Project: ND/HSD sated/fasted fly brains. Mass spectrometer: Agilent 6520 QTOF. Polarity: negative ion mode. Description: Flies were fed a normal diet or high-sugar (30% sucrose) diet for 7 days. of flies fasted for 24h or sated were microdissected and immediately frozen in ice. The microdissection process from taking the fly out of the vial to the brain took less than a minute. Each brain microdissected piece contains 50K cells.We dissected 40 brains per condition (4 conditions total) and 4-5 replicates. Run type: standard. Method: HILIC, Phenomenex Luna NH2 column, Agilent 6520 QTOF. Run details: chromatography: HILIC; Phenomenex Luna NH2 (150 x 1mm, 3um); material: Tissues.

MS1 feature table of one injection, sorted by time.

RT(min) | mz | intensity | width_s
19.17 | 495.070 | 8.1e2 | 4
19.19 | 578.827 | 1.2e3 | 10
19.19 | 351.021 | 1.1e3 | 5
19.19 | 549.068 | 9.1e2 | 6
19.19 | 518.958 | 8.5e2 | 8
19.19 | 252.966 | 6.5e2 | 6
19.19 | 197.019 | 6.4e2 | 4
19.19 | 418.949 | 6.1e2 | 17
19.20 | 461.046 | 1.1e3 | 7
19.20 | 415.984 | 1.1e3 | 8
19.20 | 488.953 | 8.6e2 | 10
19.20 | 560.908 | 7.1e2 | 7
19.20 | 508.927 | 7.1e2 | 7
19.20 | 558.944 | 6.4e2 | 10
19.20 | 551.115 | 5.5e2 | 6
19.22 | 510.967 | 1.3e3 | 7
19.22 | 570.933 | 1.1e3 | 8
19.22 | 330.984 | 1.1e3 | 9
19.22 | 474.943 | 9.9e2 | 7
19.22 | 423.965 | 7.9e2 | 10
19.22 | 351.011 | 7.3e2 | 9
19.22 | 416.973 | 7.3e2 | 10
19.22 | 499.959 | 6.7e2 | 6
19.22 | 369.004 | 6.5e2 | 7
19.22 | 427.981 | 5.3e2 | 6
19.22 | 466.944 | 5.3e2 | 10
19.24 | 329.030 | 1.2e3 | 15
19.24 | 416.980 | 9.2e2 | 8
19.24 | 577.825 | 6.4e2 | 7
19.24 | 338.002 | 6.4e2 | 5
19.24 | 289.189 | 5.8e2 | 8
19.25 | 260.920 | 1.3e3 | 16
19.25 | 294.889 | 1.1e3 | 5
19.25 | 500.839 | 1.1e3 | 23
19.25 | 272.885 | 9.6e2 | 11
19.25 | 517.852 | 9.2e2 | 21
19.25 | 696.141 | 8.2e2 | 11
19.25 | 129.020 | 6.5e2 | 6
19.25 | 441.878 | 6.3e2 | 16
19.25 | 442.868 | 5.1e2 | 10
